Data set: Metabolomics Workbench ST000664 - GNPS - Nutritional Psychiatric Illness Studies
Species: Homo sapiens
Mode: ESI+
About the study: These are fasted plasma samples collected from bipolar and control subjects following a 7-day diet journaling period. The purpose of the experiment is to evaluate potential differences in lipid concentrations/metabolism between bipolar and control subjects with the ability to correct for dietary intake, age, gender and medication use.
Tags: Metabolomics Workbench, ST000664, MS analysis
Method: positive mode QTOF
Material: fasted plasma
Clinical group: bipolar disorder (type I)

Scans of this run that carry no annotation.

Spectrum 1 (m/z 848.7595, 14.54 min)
<mz>848.7647 831.7305 603.5308 577.5157 575.5010 551.5031 550.4894 549.4855 547.4683</mz>
<relInt>100 2 7 19 33 9 1 29 1</relInt>

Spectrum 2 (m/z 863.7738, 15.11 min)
<mz>863.7778 828.7053 803.8474 803.4693 803.4033 781.5477 592.5333 590.5139 589.4980 578.5198 577.5093 564.5062 563.5213 563.4932 393.0280 59.0633</mz>
<relInt>100 1 1 2 1 1 1 2 1 2 1 6 1 1 1 4</relInt>

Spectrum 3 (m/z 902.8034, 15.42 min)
<mz>902.8097 885.7935 605.5497 603.5306 602.5219 601.5158</mz>
<relInt>100 3 5 79 2 4</relInt>

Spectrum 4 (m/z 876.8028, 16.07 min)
<mz>876.7898 859.7706 605.5405 603.5303 602.5215 579.5253 577.5162 576.5049 575.4994</mz>
<relInt>100 2 1 28 1 2 49 2 2</relInt>

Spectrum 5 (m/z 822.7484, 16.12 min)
<mz>822.7441 764.6265 762.9595 762.4296 762.3978 659.0214 658.9744 577.5121 565.5034 563.4959 551.4993 549.4856 537.4880 535.4709 523.4687 521.4583</mz>
<relInt>100 1 1 1 1 1 2 13 1 4 18 31 2 2 16 2</relInt>

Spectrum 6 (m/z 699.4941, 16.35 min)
<mz>699.4899 697.2443 639.3013 639.1599 601.5143 579.5349 551.5060 505.4111 429.2398 370.3542 369.3500 253.2538 120.9681</mz>
<relInt>100 1 1 1 26 23 1 1 1 2 1 1 1</relInt>

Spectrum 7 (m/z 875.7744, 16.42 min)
<mz>875.7816 858.7779 858.7512 681.5695 604.5427 603.5302 602.5189 601.5174 578.5204 577.5164 576.5048 575.5048</mz>
<relInt>100 1 2 1 3 2 17 6 13 7 20 9</relInt>

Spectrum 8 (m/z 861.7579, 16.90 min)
<mz>861.7553 801.9779 801.8799 801.8480 801.6122 801.4684 801.4320 721.4724 667.5691 590.5222 576.5118 564.4984 195.0318 59.0632</mz>
<relInt>100 1 1 3 1 1 7 3 2 1 3 1 1 6</relInt>

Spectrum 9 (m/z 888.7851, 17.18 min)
<mz>888.7803 871.7503 828.9820 828.9251 828.7565 828.5093 828.4233 806.5630 784.8428 615.5126 603.5400 603.5157 601.5317 591.5363 589.5293 589.5045 577.5211 59.0637</mz>
<relInt>100 3 3 5 1 2 1 2 2 3 2 2 1 6 4 5 3 3</relInt>

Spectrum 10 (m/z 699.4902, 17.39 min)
<mz>699.4886 639.2056 639.1771 601.5135 579.5309 561.3759 429.2404 370.3519 369.3472 217.0211</mz>
<relInt>100 1 1 27 19 1 1 2 1 1</relInt>

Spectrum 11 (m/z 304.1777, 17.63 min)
<mz>304.1782 287.2217 287.1502 262.9831 244.0129 212.2363 199.1692 183.9534 180.9780 159.0336 113.0606 111.1190 104.9930 99.0123 98.9763 91.0551 69.0727 69.0352</mz>
<relInt>23 3 18 18 6 3 7 17 3 3 100 7 6 2 7 2 2 7</relInt>

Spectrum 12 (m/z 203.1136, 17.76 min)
<mz>203.1147 185.0953 173.1117 162.0053 161.0644 161.0305 143.0553 143.0224 125.0247 119.0198 111.0041 109.0713 101.9742 101.9522 101.0093 83.9998 82.9992 59.0627</mz>
<relInt>17 7 3 8 15 7 67 23 4 10 15 3 3 12 100 4 99 5</relInt>

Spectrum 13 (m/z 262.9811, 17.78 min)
<mz>262.9822 203.1133 203.0777 203.0346 195.0357 180.9769 162.0062 161.0661 161.0289 143.0557 143.0190 142.9779 119.0203 104.9929 101.9512 101.0096 98.9767 82.9994</mz>
<relInt>100 34 36 8 9 9 7 12 6 55 30 7 5 62 13 48 5 25</relInt>

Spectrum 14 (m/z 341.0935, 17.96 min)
<mz>341.0961 296.9511 280.9649 259.0665 258.9662 254.8464 236.9731 229.0434 228.0883 220.9431 220.9153 218.9617 214.9568 171.0546 158.9976 158.9036 152.0596 98.9772</mz>
<relInt>100 3 2 6 3 3 5 4 3 6 2 13 6 2 4 28 6 4</relInt>

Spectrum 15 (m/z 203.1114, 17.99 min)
<mz>203.1149 185.0910 173.1033 167.0851 162.0070 161.0678 155.0805 143.0559 143.0194 125.0695 125.0250 119.0186 111.0052 101.9732 101.0093 96.0702 95.0636 82.9999</mz>
<relInt>25 13 6 9 5 19 8 78 35 8 7 9 11 4 93 5 4 100</relInt>

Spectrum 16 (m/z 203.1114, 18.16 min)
<mz>203.1104 167.0856 161.0667 155.0825 143.0554 143.0215 143.0142 142.0363 125.0732 125.0246 119.0212 111.0047 102.9697 101.9725 101.0095 95.0655 82.9994 79.0538</mz>
<relInt>21 3 16 5 61 14 6 4 4 4 16 15 6 7 100 3 92 3</relInt>

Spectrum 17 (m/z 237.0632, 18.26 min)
<mz>219.0524 195.0364 159.0329 158.9964 152.9926 134.9780 116.9682 114.9542 98.9761 88.9382</mz>
<relInt>6 92 10 16 4 9 100 5 25 9</relInt>

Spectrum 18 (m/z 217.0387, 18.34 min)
<mz>173.0836 158.0118 157.0173 156.9247 155.0718 116.9878 114.9190 98.9764 97.9903 71.9549 54.9889</mz>
<relInt>3 47 24 2 10 6 10 100 2 8 5</relInt>

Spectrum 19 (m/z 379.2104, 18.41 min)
<mz>318.9999 276.9715 275.0114 274.9717 260.9554 258.9633 257.9677 256.9999 256.9653 232.9650 216.9500 214.9536 198.9588 196.9434 172.9430 154.9321 149.0234 98.9752</mz>
<relInt>11 7 8 2 2 38 5 13 22 8 3 100 3 11 8 8 3 3</relInt>

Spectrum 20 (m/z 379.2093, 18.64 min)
<mz>318.9982 276.9673 275.0124 274.9762 258.9608 257.9677 256.9999 256.9647 232.9633 214.9539 198.9565 196.9424 172.9427 154.9325 149.0237 98.9758</mz>
<relInt>9 5 8 4 36 4 12 23 8 100 2 11 8 10 3 3</relInt>
